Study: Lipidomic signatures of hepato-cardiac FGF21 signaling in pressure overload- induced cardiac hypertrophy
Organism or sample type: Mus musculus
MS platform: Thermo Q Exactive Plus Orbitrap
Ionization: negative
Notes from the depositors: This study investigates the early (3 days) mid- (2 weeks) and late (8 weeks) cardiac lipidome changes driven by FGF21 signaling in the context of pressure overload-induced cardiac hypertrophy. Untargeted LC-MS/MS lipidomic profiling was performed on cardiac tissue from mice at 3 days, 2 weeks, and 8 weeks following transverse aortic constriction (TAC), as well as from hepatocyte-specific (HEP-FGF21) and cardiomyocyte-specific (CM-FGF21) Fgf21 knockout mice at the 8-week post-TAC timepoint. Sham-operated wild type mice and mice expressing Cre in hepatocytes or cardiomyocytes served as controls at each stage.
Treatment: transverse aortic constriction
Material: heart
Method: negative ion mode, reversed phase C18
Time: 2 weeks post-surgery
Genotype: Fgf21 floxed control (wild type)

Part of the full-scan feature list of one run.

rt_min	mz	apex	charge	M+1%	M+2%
16.61	322.798	8.6e4	-	-	-
16.61	329.902	6.9e4	-	-	-
16.61	329.161	6.4e4	-	-	-
16.63	176.825	9.8e4	-	-	-
16.63	332.827	9.4e4	-	-	-
16.63	159.893	7.6e4	-	-	-
16.63	487.020	7.4e4	-	-	-
16.63	324.795	6.8e4	-	-	-
16.63	357.000	6.4e4	-	-	-
16.64	203.940	1.6e5	-	-	-
16.64	235.820	1.0e5	-	-	-
16.64	437.023	7.2e4	-	-	-
16.64	878.593	7.2e4	-	-	-
16.68	185.910	1.1e5	-	-	-
16.68	519.027	6.8e4	-	-	-
16.69	277.875	2.2e5	1	25	-
16.69	236.817	1.5e5	-	-	-
16.69	231.801	7.6e4	-	-	-
16.69	358.995	6.5e4	-	-	-
16.71	215.845	1.6e5	-	-	-
16.71	209.822	1.3e5	-	-	-
16.71	1004.867	1.2e5	1	74	-
16.71	1432.027	7.9e4	-	-	-
16.72	217.900	2.0e5	-	-	-
16.72	157.900	1.3e5	-	-	-
16.73	1458.042	6.3e4	-	-	-
16.78	192.989	8.3e4	-	-	-
16.78	402.882	6.3e4	-	-	-
16.79	443.824	6.8e4	-	-	-
16.81	183.926	6.7e4	-	-	-
16.82	401.881	1.8e5	-	-	-
16.82	221.829	1.3e5	-	-	-
16.82	218.988	1.3e5	-	-	-
16.83	212.997	6.6e4	-	-	-
16.83	222.829	6.4e4	-	-	-
16.84	904.836	9.8e4	1	76	-
16.86	465.018	6.9e4	-	-	-
16.88	244.953	1.2e5	-	-	-
16.88	341.885	1.1e5	-	-	-
16.88	222.840	1.0e5	-	-	-
16.88	930.851	9.6e4	1	70	-
16.89	314.866	2.2e5	-	-	-
16.89	193.853	1.9e5	-	-	-
16.89	236.817	1.4e5	-	-	-
16.89	164.888	8.9e4	-	-	-
16.89	244.917	8.6e4	-	-	-
16.89	161.888	7.0e4	-	-	-
16.89	195.850	6.9e4	-	-	-
16.89	226.825	6.4e4	-	-	-
16.89	247.899	6.4e4	-	-	-
16.90	174.828	2.7e5	-	-	-
16.90	174.826	1.6e5	-	-	-
16.90	169.830	1.3e5	-	-	-
16.90	206.972	1.2e5	-	-	-
16.90	198.896	1.1e5	-	-	-
16.90	723.981	1.1e5	2	89	-
16.90	213.865	9.1e4	-	-	-
16.90	185.894	8.8e4	-	-	-
16.90	259.119	8.6e4	-	-	-
16.90	305.023	6.9e4	-	-	-
16.90	183.916	6.8e4	-	-	-
16.90	209.918	6.7e4	-	-	-
16.92	197.962	3.2e5	-	-	-
16.92	202.939	2.9e5	-	-	-
16.92	164.838	2.6e5	-	-	-
16.92	202.856	2.6e5	-	-	-
16.92	198.941	2.5e5	-	-	-
16.92	293.176	2.5e5	1	17	-
16.92	242.176	2.3e5	-	-	-
16.92	162.841	2.3e5	-	-	-
16.92	173.868	2.1e5	-	-	-
16.92	187.097	1.9e5	-	-	-
16.92	183.897	1.8e5	-	-	-
16.92	312.769	1.7e5	-	-	-
16.92	175.865	1.6e5	-	-	-
16.92	275.166	1.5e5	-	-	-
16.92	256.906	1.3e5	-	-	-
16.92	156.897	1.3e5	-	-	-
16.92	173.081	1.2e5	-	-	-
16.92	340.860	1.2e5	-	-	-
16.92	243.160	1.2e5	-	-	-
16.92	332.827	1.1e5	-	-	-
16.92	373.011	1.0e5	-	-	-
16.92	331.829	1.0e5	-	-	-
16.92	322.798	1.0e5	-	-	-
16.92	180.972	1.0e5	-	-	-
16.92	166.834	9.2e4	-	-	-
16.92	182.918	8.8e4	-	-	-
16.92	251.885	8.7e4	-	-	-
16.92	209.004	8.5e4	-	-	-
16.92	248.960	7.6e4	-	-	-
16.92	228.904	6.7e4	-	-	-
16.92	199.864	6.4e4	-	-	-
16.92	419.033	6.4e4	-	-	-
16.92	158.889	6.3e4	-	-	-
16.93	342.856	1.8e5	-	-	-
16.93	199.848	1.6e5	-	-	-
16.93	341.858	1.5e5	-	-	-
16.93	261.914	1.5e5	-	-	-
16.93	314.767	1.4e5	-	-	-
16.93	241.856	1.1e5	-	-	-
16.93	166.835	9.6e4	-	-	-
16.93	291.008	9.3e4	-	-	-
16.93	176.825	9.0e4	-	-	-
16.93	223.984	7.9e4	-	-	-
16.93	397.890	6.6e4	-	-	-
16.93	339.009	6.5e4	-	-	-
16.95	191.856	2.2e5	-	-	-
16.95	202.857	2.0e5	-	-	-
16.95	226.909	1.5e5	-	-	-
16.95	229.804	1.3e5	-	-	-
16.95	268.876	1.2e5	-	-	-
16.95	213.910	1.2e5	-	-	-
16.95	273.017	8.0e4	-	-	-
16.95	170.886	7.9e4	-	-	-
16.95	162.998	7.0e4	-	-	-
16.96	185.910	1.3e5	-	-	-
16.96	226.962	6.4e4	-	-	-
16.97	199.850	3.0e5	-	-	-
16.97	294.897	1.0e5	-	-	-
16.97	294.951	1.0e5	-	-	-
16.97	287.847	9.0e4	-	-	-
16.97	210.916	8.5e4	-	-	-
16.97	316.863	8.1e4	-	-	-
16.97	383.015	8.0e4	-	-	-
16.97	527.015	6.9e4	-	-	-
16.97	257.819	6.5e4	-	-	-
16.98	218.988	1.4e5	-	-	-
17.00	246.895	1.0e5	-	-	-
17.03	402.882	6.7e4	-	-	-
17.04	220.832	9.4e4	-	-	-
17.05	194.988	7.7e4	-	-	-
17.07	247.000	8.4e4	-	-	-
17.11	323.014	8.6e4	-	-	-
17.12	279.872	8.4e4	-	-	-
17.13	218.988	1.2e5	-	-	-
17.13	246.895	1.2e5	-	-	-
17.14	443.824	7.4e4	-	-	-
17.14	283.782	7.2e4	-	-	-
17.18	932.867	1.4e5	1	46	-
17.19	958.882	7.6e4	1	52	-
17.19	188.997	6.7e4	-	-	-
17.24	172.831	1.9e5	-	-	-
17.24	164.838	1.8e5	-	-	-
17.24	197.962	1.3e5	-	-	-
17.24	287.847	8.2e4	-	-	-
17.24	173.868	7.8e4	-	-	-
17.24	164.837	7.7e4	-	-	-
17.24	198.896	7.3e4	-	-	-
17.24	339.788	7.3e4	-	-	-
17.24	174.860	7.0e4	-	-	-
17.25	194.852	3.3e5	-	-	-
17.25	173.881	3.2e5	-	-	-
17.25	220.872	2.6e5	-	-	-
17.25	217.900	2.4e5	-	-	-
17.25	191.856	2.0e5	-	-	-
17.25	162.841	1.9e5	-	-	-
17.25	226.909	1.3e5	-	-	-
17.25	236.817	1.3e5	-	-	-
17.25	255.791	1.2e5	-	-	-
17.25	235.820	1.0e5	-	-	-
17.25	342.856	9.9e4	-	-	-
17.25	183.897	9.2e4	-	-	-
17.25	314.767	9.0e4	-	-	-
17.25	268.876	9.0e4	-	-	-
17.25	241.857	8.1e4	-	-	-
17.25	391.002	8.0e4	-	-	-
17.25	164.888	7.5e4	-	-	-
17.25	294.951	7.2e4	-	-	-
17.25	241.959	6.7e4	-	-	-
17.25	179.839	6.3e4	-	-	-
17.26	253.794	1.5e5	-	-	-
17.26	193.853	1.5e5	-	-	-
17.26	166.834	6.7e4	-	-	-
17.26	356.915	6.7e4	-	-	-
17.28	249.892	1.0e5	-	-	-
17.28	200.892	9.4e4	-	-	-
17.28	351.009	7.5e4	-	-	-
17.29	455.014	8.0e4	-	-	-
17.38	259.001	1.1e5	-	-	-
17.47	960.898	6.5e4	-	-	-
17.53	164.838	8.6e4	-	-	-
17.55	219.875	3.3e5	-	-	-
17.55	218.988	1.1e5	-	-	-
17.55	217.900	1.1e5	-	-	-
17.55	162.841	1.0e5	-	-	-
17.56	180.988	9.1e4	-	-	-
17.56	308.998	7.9e4	-	-	-
17.56	244.985	6.5e4	-	-	-
17.69	218.988	1.1e5	-	-	-
17.90	218.988	1.2e5	-	-	-
17.94	199.850	9.7e4	-	-	-
18.09	319.818	1.9e5	-	-	-
18.11	286.011	6.5e4	-	-	-
18.16	1190.064	1.9e5	1	96	52
18.16	321.815	1.9e5	-	-	-
18.17	261.775	1.4e5	-	-	-
18.17	164.838	7.1e4	-	-	-
18.32	323.812	7.3e4	-	-	-
18.40	162.838	7.8e4	-	-	-
